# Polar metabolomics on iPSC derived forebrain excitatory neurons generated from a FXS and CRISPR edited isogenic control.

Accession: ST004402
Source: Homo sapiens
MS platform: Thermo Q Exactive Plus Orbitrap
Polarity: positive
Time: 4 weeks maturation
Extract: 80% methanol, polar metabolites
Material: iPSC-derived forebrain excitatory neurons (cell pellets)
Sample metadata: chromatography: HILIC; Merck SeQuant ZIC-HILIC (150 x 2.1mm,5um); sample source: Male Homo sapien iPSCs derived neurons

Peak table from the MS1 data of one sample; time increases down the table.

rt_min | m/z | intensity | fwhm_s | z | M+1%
4.56 | 220.129 | 1.4e5 | 17 | - | -
4.56 | 137.071 | 8.7e4 | 143 | - | -
4.56 | 194.067 | 7.4e4 | 33 | - | -
4.56 | 393.297 | 7.2e4 | 43 | - | -
4.56 | 475.169 | 6.5e4 | 12 | - | -
4.56 | 220.151 | 4.9e4 | 12 | - | -
4.56 | 220.097 | 4.7e4 | 72 | - | -
4.56 | 95.086 | 4.0e4 | 25 | - | -
4.56 | 198.124 | 3.9e4 | 29 | - | -
4.56 | 176.082 | 3.6e4 | 35 | - | -
4.56 | 133.101 | 3.6e4 | 17 | - | -
4.56 | 220.087 | 3.3e4 | 6 | - | -
4.59 | 184.097 | 4.0e5 | 22 | 1 | 11
4.59 | 134.118 | 3.2e5 | 19 | - | -
4.59 | 126.066 | 3.0e5 | 58 | - | -
4.59 | 143.154 | 2.7e5 | 33 | - | -
4.59 | 137.082 | 2.5e5 | 140 | - | -
4.59 | 220.107 | 1.9e5 | 19 | - | -
4.59 | 138.103 | 1.2e5 | 146 | - | -
4.59 | 96.045 | 9.9e4 | 68 | - | -
4.59 | 232.040 | 9.0e4 | 10 | - | -
4.59 | 161.082 | 5.5e4 | 111 | - | -
4.59 | 177.077 | 5.3e4 | 42 | - | -
4.59 | 205.108 | 4.9e4 | 126 | - | -
4.59 | 176.107 | 4.8e4 | 42 | - | -
4.59 | 118.092 | 4.5e4 | 14 | - | -
4.59 | 194.129 | 4.2e4 | 14 | - | -
4.59 | 196.108 | 4.0e4 | 33 | - | -
4.59 | 159.076 | 3.7e4 | 23 | - | -
4.59 | 200.065 | 3.0e4 | 7 | - | -
4.59 | 324.091 | 3.0e4 | 9 | - | -
4.61 | 90.055 | 2.7e5 | 22 | - | -
4.61 | 118.082 | 1.1e5 | 12 | - | -
4.61 | 114.055 | 9.9e4 | 59 | - | -
4.61 | 221.115 | 9.5e4 | 25 | - | -
4.61 | 258.074 | 7.5e4 | 14 | - | -
4.61 | 113.060 | 5.9e4 | 30 | - | -
4.61 | 96.056 | 5.8e4 | 106 | - | -
4.61 | 121.105 | 5.2e4 | 111 | - | -
4.61 | 173.082 | 4.1e4 | 14 | - | -
4.61 | 267.195 | 3.7e4 | 10 | - | -
4.61 | 180.077 | 3.4e4 | 23 | - | -
4.61 | 85.040 | 3.1e4 | 13 | - | -
4.64 | 227.085 | 1.1e5 | 26 | - | -
4.64 | 258.133 | 6.0e4 | 29 | - | -
4.64 | 169.142 | 5.4e4 | 59 | - | -
4.64 | 197.129 | 5.2e4 | 51 | - | -
4.64 | 209.103 | 4.9e4 | 16 | - | -
4.64 | 137.059 | 4.8e4 | 17 | - | -
4.64 | 199.108 | 3.8e4 | 42 | - | -
4.64 | 142.123 | 3.6e4 | 13 | - | -
4.66 | 203.111 | 1.6e5 | 26 | - | -
4.66 | 200.184 | 9.7e4 | 194 | - | -
4.66 | 154.123 | 6.2e4 | 26 | - | -
4.66 | 238.144 | 6.2e4 | 59 | - | -
4.66 | 254.139 | 4.3e4 | 20 | - | -
4.66 | 388.342 | 4.2e4 | 26 | - | -
4.66 | 132.089 | 4.2e4 | 27 | - | -
4.66 | 335.158 | 3.7e4 | 12 | - | -
4.68 | 210.134 | 2.6e5 | 20 | - | -
4.68 | 70.066 | 1.7e5 | 75 | - | -
4.68 | 228.196 | 5.8e4 | 14 | - | -
4.68 | 328.139 | 5.3e4 | 19 | - | -
4.68 | 167.118 | 4.9e4 | 84 | - | -
4.68 | 132.066 | 4.3e4 | 26 | - | -
4.68 | 156.138 | 4.2e4 | 17 | - | -
4.68 | 214.144 | 4.1e4 | 9 | - | -
4.68 | 182.190 | 3.8e4 | 9 | - | -
4.71 | 179.093 | 1.7e5 | 169 | - | -
4.71 | 114.061 | 8.9e4 | 9 | - | -
4.71 | 168.102 | 6.8e4 | 84 | - | -
4.71 | 129.055 | 5.5e4 | 81 | - | -
4.71 | 72.045 | 5.5e4 | 83 | - | -
4.71 | 112.095 | 4.2e4 | 12 | - | -
4.71 | 186.185 | 3.8e4 | 10 | - | -
4.71 | 276.203 | 3.2e4 | 14 | - | -
4.73 | 158.986 | 5.2e4 | 49 | - | -
4.76 | 125.082 | 1.7e5 | 145 | - | -
4.76 | 118.082 | 9.1e4 | 17 | - | -
4.76 | 234.185 | 7.4e4 | 187 | - | -
4.76 | 125.038 | 5.1e4 | 17 | - | -
4.76 | 114.079 | 4.3e4 | 6 | - | -
4.76 | 195.113 | 3.8e4 | 46 | - | -
4.78 | 146.980 | 3.5e5 | 10 | - | -
4.78 | 115.063 | 2.6e5 | 13 | - | -
4.78 | 125.107 | 2.1e5 | 264 | - | -
4.78 | 227.125 | 2.0e5 | 9 | - | -
4.78 | 155.154 | 1.9e5 | 98 | - | -
4.78 | 148.087 | 1.7e5 | 166 | - | -
4.78 | 209.138 | 1.6e5 | 7 | - | -
4.78 | 224.114 | 1.3e5 | 9 | - | -
4.78 | 258.170 | 1.2e5 | 17 | - | -
4.78 | 222.112 | 1.1e5 | 16 | - | -
4.78 | 117.066 | 9.3e4 | 106 | - | -
4.78 | 151.087 | 8.5e4 | 139 | - | -
4.78 | 99.067 | 6.9e4 | 62 | - | -
4.78 | 245.149 | 5.3e4 | 55 | - | -
4.78 | 231.120 | 4.2e4 | 12 | - | -
4.78 | 192.088 | 4.2e4 | 33 | - | -
4.78 | 226.107 | 4.0e4 | 17 | - | -
4.81 | 152.022 | 1.5e5 | 16 | - | -
4.81 | 116.107 | 1.1e5 | 120 | - | -
4.81 | 250.043 | 8.3e4 | 13 | - | -
4.81 | 281.127 | 6.5e4 | 10 | - | -
4.81 | 189.123 | 5.4e4 | 30 | - | -
4.81 | 291.049 | 5.1e4 | 13 | - | -
4.81 | 105.074 | 4.9e4 | 46 | - | -
4.81 | 208.170 | 4.3e4 | 38 | - | -
4.81 | 200.128 | 4.0e4 | 10 | - | -
4.81 | 478.164 | 3.7e4 | 16 | - | -
4.83 | 325.154 | 2.0e5 | 12 | - | -
4.83 | 275.075 | 1.6e5 | 23 | - | -
4.83 | 139.988 | 1.0e5 | 129 | - | -
4.83 | 115.073 | 3.9e4 | 6 | - | -
4.85 | 267.077 | 1.2e5 | 23 | - | -
4.85 | 153.102 | 8.0e4 | 59 | - | -
4.85 | 142.098 | 7.2e4 | 49 | - | -
4.85 | 130.098 | 7.2e4 | 9 | - | -
4.85 | 204.088 | 7.1e4 | 142 | - | -
4.85 | 100.051 | 6.8e4 | 162 | - | -
4.85 | 75.056 | 5.8e4 | 120 | - | -
4.85 | 187.108 | 4.9e4 | 16 | - | -
4.88 | 140.082 | 3.2e5 | 161 | - | -
4.88 | 99.056 | 3.0e5 | 189 | - | -
4.88 | 237.087 | 1.6e5 | 12 | - | -
4.88 | 179.064 | 1.5e5 | 211 | - | -
4.88 | 146.081 | 1.5e5 | 55 | - | -
4.88 | 214.099 | 1.4e5 | 30 | - | -
4.88 | 166.062 | 1.4e5 | 17 | - | -
4.88 | 141.066 | 1.3e5 | 140 | - | -
4.88 | 127.050 | 1.2e5 | 19 | - | -
4.88 | 87.092 | 1.2e5 | 156 | - | -
4.88 | 195.088 | 9.4e4 | 12 | - | -
4.88 | 100.040 | 8.7e4 | 40 | - | -
4.88 | 158.081 | 8.6e4 | 30 | - | -
4.88 | 215.139 | 8.1e4 | 30 | - | -
4.88 | 204.124 | 7.9e4 | 38 | - | -
4.88 | 132.056 | 7.1e4 | 38 | - | -
4.88 | 129.139 | 7.0e4 | 16 | - | -
4.88 | 113.091 | 6.2e4 | 26 | - | -
4.88 | 131.082 | 5.9e4 | 55 | - | -
4.88 | 283.165 | 5.1e4 | 111 | - | -
4.90 | 178.086 | 8.7e4 | 22 | - | -
4.90 | 446.168 | 8.0e4 | 27 | - | -
4.90 | 172.112 | 7.8e4 | 84 | - | -
4.90 | 165.139 | 5.5e4 | 62 | - | -
4.93 | 86.061 | 4.4e5 | 36 | - | -
4.93 | 397.111 | 2.4e5 | 22 | - | -
4.93 | 119.073 | 1.8e5 | 10 | - | -
4.93 | 166.109 | 1.4e5 | 16 | - | -
4.93 | 215.094 | 8.3e4 | 33 | - | -
4.93 | 168.149 | 7.4e4 | 14 | - | -
4.93 | 733.557 | 7.0e4 | 14 | - | -
4.93 | 259.069 | 6.5e4 | 12 | - | -
4.93 | 161.107 | 6.4e4 | 16 | - | -
4.95 | 734.569 | 4.1e5 | 19 | 1 | 37
4.95 | 207.113 | 3.9e5 | 14 | 1 | 17
4.95 | 760.585 | 3.4e5 | 20 | 1 | 46
4.95 | 148.076 | 2.3e5 | 14 | - | -
4.95 | 421.137 | 2.3e5 | 23 | - | -
4.95 | 193.095 | 2.1e5 | 22 | - | -
4.95 | 93.070 | 1.8e5 | 16 | - | -
4.95 | 518.213 | 1.2e5 | 13 | - | -
4.95 | 119.086 | 1.2e5 | 156 | - | -
4.95 | 786.599 | 1.0e5 | 17 | - | -
4.95 | 353.207 | 9.2e4 | 16 | - | -
4.95 | 106.065 | 8.9e4 | 22 | - | -
4.95 | 168.113 | 8.8e4 | 90 | - | -
4.95 | 85.029 | 8.1e4 | 19 | - | -
4.95 | 181.108 | 8.0e4 | 77 | - | -
4.95 | 153.066 | 8.0e4 | 66 | - | -
4.95 | 260.075 | 7.9e4 | 11 | - | -
4.95 | 461.138 | 6.8e4 | 19 | - | -
4.95 | 763.603 | 6.5e4 | 16 | - | -
4.95 | 185.128 | 5.7e4 | 27 | - | -
4.97 | 212.103 | 2.5e5 | 13 | - | -
4.97 | 102.047 | 2.3e5 | 13 | - | -
4.97 | 117.103 | 1.5e5 | 19 | - | -
4.97 | 261.121 | 1.4e5 | 42 | - | -
4.97 | 77.039 | 1.3e5 | 10 | - | -
4.97 | 387.084 | 1.2e5 | 7 | - | -
4.97 | 391.094 | 1.2e5 | 22 | - | -
4.97 | 548.296 | 1.0e5 | 14 | - | -
4.97 | 115.050 | 9.0e4 | 166 | - | -
4.97 | 142.948 | 8.0e4 | 55 | - | -
4.97 | 140.969 | 7.7e4 | 11 | - | -
4.97 | 325.191 | 7.7e4 | 22 | - | -
4.97 | 221.186 | 5.6e4 | 20 | - | -
4.97 | 758.568 | 5.6e4 | 11 | - | -
5.00 | 120.088 | 1.9e5 | 16 | - | -
5.00 | 788.615 | 1.3e5 | 17 | 1 | 43
5.00 | 280.121 | 1.2e5 | 14 | - | -
5.00 | 249.160 | 9.3e4 | 23 | - | -
5.00 | 244.097 | 9.2e4 | 23 | - | -
5.00 | 167.154 | 7.0e4 | 26 | - | -
5.00 | 176.107 | 6.6e4 | 13 | - | -
5.00 | 411.062 | 6.5e4 | 11 | - | -
5.02 | 121.078 | 4.4e5 | 13 | - | -
5.02 | 235.080 | 3.4e5 | 30 | - | -
5.02 | 241.154 | 2.3e5 | 62 | - | -
5.02 | 120.038 | 1.8e5 | 16 | - | -
5.02 | 121.065 | 1.8e5 | 17 | - | -
5.02 | 146.118 | 1.7e5 | 30 | - | -
5.02 | 120.094 | 1.5e5 | 19 | - | -
5.02 | 142.086 | 1.5e5 | 201 | - | -
5.02 | 369.112 | 1.5e5 | 14 | - | -
5.02 | 166.019 | 1.5e5 | 14 | - | -
5.02 | 192.102 | 1.4e5 | 33 | - | -
5.02 | 404.217 | 1.4e5 | 13 | - | -
5.02 | 77.039 | 1.4e5 | 9 | - | -
5.02 | 169.072 | 1.3e5 | 49 | - | -
5.02 | 155.081 | 1.3e5 | 27 | - | -
5.02 | 409.066 | 1.2e5 | 13 | - | -
5.02 | 762.596 | 1.2e5 | 19 | - | -
5.02 | 166.053 | 1.2e5 | 9 | - | -
5.02 | 122.081 | 1.1e5 | 36 | - | -
5.02 | 333.147 | 1.0e5 | 19 | - | -
5.02 | 584.172 | 9.9e4 | 17 | - | -
5.02 | 144.078 | 7.9e4 | 7 | - | -
5.02 | 213.160 | 7.2e4 | 33 | - | -
5.02 | 132.081 | 6.3e4 | 25 | - | -
5.02 | 226.024 | 5.5e4 | 16 | - | -
5.02 | 170.129 | 5.4e4 | 25 | - | -
5.02 | 304.059 | 4.4e4 | 10 | - | -
5.05 | 184.073 | 3.1e5 | 22 | - | -
5.05 | 105.070 | 2.8e5 | 23 | - | -
5.05 | 222.116 | 2.3e5 | 23 | 1 | 23
5.05 | 268.133 | 2.3e5 | 16 | - | -
5.05 | 136.076 | 1.9e5 | 32 | - | -
5.05 | 418.112 | 1.7e5 | 24 | - | -
5.05 | 120.124 | 1.5e5 | 6 | - | -
5.05 | 120.070 | 1.3e5 | 14 | - | -
5.05 | 88.113 | 1.2e5 | 33 | - | -
5.05 | 120.096 | 1.2e5 | 14 | - | -
5.05 | 123.067 | 1.1e5 | 35 | - | -
5.05 | 154.123 | 7.0e4 | 29 | - | -
5.05 | 578.154 | 6.8e4 | 9 | - | -
5.05 | 135.067 | 6.8e4 | 132 | - | -
5.07 | 166.106 | 1.0e5 | 12 | - | -
5.07 | 166.123 | 4.8e4 | 29 | - | -
5.07 | 183.149 | 4.3e4 | 29 | - | -
5.09 | 277.199 | 2.0e5 | 200 | - | -
5.09 | 228.232 | 1.4e5 | 38 | - | -
5.09 | 230.046 | 1.2e5 | 16 | - | -
5.09 | 365.207 | 1.1e5 | 201 | - | -
5.09 | 253.121 | 8.3e4 | 14 | - | -
5.09 | 204.102 | 8.3e4 | 19 | - | -
5.09 | 423.183 | 5.7e4 | 13 | - | -
5.09 | 186.076 | 4.8e4 | 23 | - | -
5.09 | 133.079 | 4.6e4 | 26 | - | -
5.12 | 445.165 | 4.4e5 | 30 | - | -
5.12 | 182.085 | 3.4e5 | 13 | 1 | 18
5.12 | 236.073 | 2.2e5 | 32 | - | -
5.12 | 220.040 | 1.5e5 | 38 | - | -
5.12 | 212.084 | 1.3e5 | 7 | - | -
5.12 | 216.066 | 1.3e5 | 32 | - | -
5.12 | 294.154 | 1.2e5 | 24 | - | -
5.12 | 118.082 | 9.3e4 | 13 | - | -
5.12 | 178.086 | 7.3e4 | 35 | - | -
5.12 | 259.190 | 6.5e4 | 25 | - | -
5.12 | 782.567 | 6.5e4 | 10 | - | -
5.12 | 276.144 | 5.5e4 | 22 | - | -
5.12 | 182.048 | 5.4e4 | 13 | - | -
5.12 | 240.123 | 4.9e4 | 10 | - | -
5.14 | 121.078 | 2.0e5 | 10 | - | -
5.14 | 189.113 | 5.1e4 | 28 | - | -
5.14 | 140.107 | 4.6e4 | 26 | - | -
5.17 | 330.059 | 3.3e5 | 17 | - | -
5.17 | 139.098 | 2.6e5 | 17 | - | -
5.17 | 212.085 | 9.8e4 | 26 | - | -
5.17 | 232.118 | 7.4e4 | 25 | - | -
5.17 | 177.077 | 6.3e4 | 26 | - | -
5.17 | 102.067 | 6.2e4 | 145 | - | -
5.17 | 210.060 | 5.5e4 | 7 | - | -
5.17 | 203.121 | 5.4e4 | 28 | - | -
5.17 | 368.425 | 3.7e4 | 12 | - | -
5.17 | 115.964 | 3.4e4 | 17 | - | -
5.17 | 272.185 | 3.4e4 | 19 | - | -
5.17 | 218.118 | 3.3e4 | 6 | - | -
5.19 | 250.043 | 1.1e5 | 13 | - | -
5.19 | 118.091 | 1.0e5 | 23 | - | -
5.19 | 150.066 | 7.6e4 | 43 | - | -
5.19 | 112.076 | 7.2e4 | 32 | - | -
5.19 | 231.134 | 4.5e4 | 9 | - | -
5.19 | 335.158 | 4.3e4 | 23 | - | -
5.19 | 215.077 | 3.6e4 | 13 | - | -
5.21 | 133.076 | 6.4e4 | 32 | - | -
5.21 | 98.080 | 6.2e4 | 23 | - | -
5.21 | 109.101 | 6.2e4 | 28 | - | -
5.21 | 199.108 | 4.5e4 | 17 | - | -
5.21 | 156.138 | 4.1e4 | 25 | - | -
5.24 | 461.167 | 1.1e5 | 16 | - | -
5.24 | 405.199 | 1.0e5 | 25 | - | -
5.24 | 193.108 | 9.1e4 | 130 | - | -
5.24 | 144.927 | 8.2e4 | 22 | - | -
5.24 | 175.002 | 6.1e4 | 16 | - | -
5.24 | 113.048 | 5.4e4 | 9 | - | -
5.24 | 439.185 | 3.2e4 | 9 | - | -
5.24 | 178.072 | 3.2e4 | 9 | - | -
5.26 | 250.080 | 3.9e5 | 16 | 1 | 10
5.26 | 159.028 | 3.5e5 | 17 | - | -
5.26 | 142.123 | 4.2e4 | 17 | - | -
5.26 | 182.104 | 3.8e4 | 13 | - | -
5.26 | 133.101 | 3.8e4 | 10 | - | -
5.26 | 176.082 | 3.7e4 | 15 | - | -
5.29 | 212.033 | 6.2e4 | 10 | - | -
5.31 | 128.954 | 4.5e5 | 15 | - | -
5.31 | 217.097 | 2.4e5 | 17 | - | -
5.31 | 266.054 | 1.2e5 | 13 | - | -
5.31 | 128.082 | 1.2e5 | 182 | - | -
5.31 | 164.067 | 1.1e5 | 43 | - | -
5.31 | 455.188 | 9.6e4 | 12 | - | -
5.31 | 191.093 | 6.9e4 | 28 | - | -
5.31 | 205.108 | 5.9e4 | 23 | - | -
5.31 | 75.056 | 5.7e4 | 23 | - | -
5.31 | 142.098 | 5.1e4 | 30 | - | -
5.31 | 217.119 | 4.9e4 | 16 | - | -
5.31 | 283.165 | 4.6e4 | 17 | - | -
5.31 | 206.154 | 3.8e4 | 16 | - | -
5.31 | 124.059 | 2.7e4 | 12 | - | -
5.33 | 262.165 | 1.4e5 | 22 | - | -
5.33 | 84.045 | 5.7e4 | 23 | - | -
5.33 | 116.082 | 4.0e4 | 13 | - | -
5.36 | 228.098 | 2.2e5 | 22 | - | -
5.36 | 141.051 | 5.6e4 | 22 | - | -
5.36 | 279.093 | 5.0e4 | 25 | - | -
5.36 | 168.102 | 4.9e4 | 12 | - | -
5.36 | 163.133 | 3.4e4 | 16 | - | -
5.38 | 169.076 | 1.9e5 | 19 | - | -
5.38 | 217.155 | 9.3e4 | 13 | - | -
5.38 | 118.083 | 8.5e4 | 16 | - | -
5.38 | 172.097 | 8.5e4 | 33 | - | -
5.38 | 206.117 | 5.5e4 | 28 | - | -
5.38 | 111.067 | 4.9e4 | 32 | - | -
5.38 | 182.118 | 4.4e4 | 13 | - | -
5.38 | 74.080 | 4.3e4 | 29 | - | -
5.38 | 129.055 | 3.4e4 | 16 | - | -
5.41 | 174.076 | 4.2e5 | 16 | - | -
5.41 | 176.066 | 1.1e5 | 12 | - | -
5.41 | 89.108 | 8.8e4 | 29 | - | -
5.41 | 170.092 | 6.5e4 | 35 | - | -
5.41 | 73.085 | 6.3e4 | 23 | - | -
5.41 | 151.061 | 4.3e4 | 10 | - | -
5.41 | 211.144 | 4.1e4 | 9 | - | -
5.43 | 132.107 | 1.1e5 | 9 | - | -
5.43 | 319.055 | 9.3e4 | 12 | - | -
5.43 | 96.056 | 4.9e4 | 22 | - | -
5.43 | 208.170 | 3.4e4 | 16 | - | -
5.46 | 126.066 | 2.8e5 | 45 | - | -
5.46 | 284.207 | 2.5e5 | 6 | - | -
5.46 | 107.967 | 2.2e5 | 9 | - | -
5.46 | 130.050 | 1.9e5 | 27 | - | -
5.46 | 289.162 | 1.7e5 | 7 | - | -
5.46 | 267.134 | 1.1e5 | 12 | - | -
5.46 | 245.136 | 8.7e4 | 19 | - | -
5.46 | 146.060 | 7.0e4 | 26 | - | -
5.46 | 99.075 | 6.8e4 | 29 | - | -
5.46 | 370.233 | 5.9e4 | 10 | - | -
5.46 | 141.077 | 5.4e4 | 30 | - | -
5.46 | 244.118 | 5.1e4 | 19 | - | -
5.46 | 184.181 | 4.6e4 | 12 | - | -
5.46 | 105.104 | 4.5e4 | 20 | - | -
5.48 | 81.045 | 2.3e5 | 68 | - | -
5.48 | 145.097 | 1.2e5 | 152 | - | -
5.48 | 89.071 | 7.2e4 | 187 | - | -
5.48 | 428.275 | 6.4e4 | 23 | - | -
5.48 | 125.038 | 4.9e4 | 23 | - | -
5.48 | 226.107 | 4.2e4 | 20 | - | -
5.48 | 90.055 | 2.9e4 | 12 | - | -
5.50 | 221.092 | 1.5e5 | 12 | - | -
5.53 | 472.176 | 3.2e5 | 10 | - | -
5.53 | 372.319 | 1.6e5 | 212 | - | -
5.53 | 115.123 | 1.5e5 | 36 | - | -
5.53 | 175.098 | 1.5e5 | 45 | - | -
5.53 | 163.054 | 1.1e5 | 12 | - | -
5.53 | 208.133 | 9.8e4 | 32 | - | -
5.53 | 153.102 | 8.8e4 | 32 | - | -
5.53 | 194.048 | 7.5e4 | 6 | - | -
5.53 | 106.053 | 6.8e4 | 39 | - | -
5.55 | 111.056 | 4.1e5 | 143 | - | -
5.55 | 182.085 | 3.8e5 | 13 | - | -
5.55 | 327.206 | 3.3e5 | 14 | - | -
5.55 | 190.051 | 3.0e5 | 91 | - | -
5.55 | 206.025 | 2.9e5 | 19 | - | -
5.55 | 138.066 | 2.7e5 | 45 | - | -
5.55 | 198.111 | 2.6e5 | 17 | - | -
5.55 | 134.071 | 2.5e5 | 30 | - | -
5.55 | 150.077 | 1.6e5 | 182 | - | -
5.55 | 210.112 | 1.5e5 | 17 | - | -
5.55 | 213.123 | 1.3e5 | 38 | - | -
5.55 | 162.103 | 1.1e5 | 6 | - | -
5.55 | 141.102 | 1.1e5 | 161 | - | -
5.55 | 157.097 | 1.1e5 | 51 | - | -
5.55 | 94.066 | 1.0e5 | 16 | - | -
5.55 | 158.118 | 8.2e4 | 36 | - | -
5.55 | 155.093 | 7.9e4 | 71 | - | -
5.58 | 82.053 | 1.7e5 | 6 | - | -
5.60 | 220.069 | 4.6e5 | 24 | - | -
5.60 | 154.097 | 2.9e5 | 23 | - | -
5.60 | 111.069 | 2.2e5 | 20 | - | -
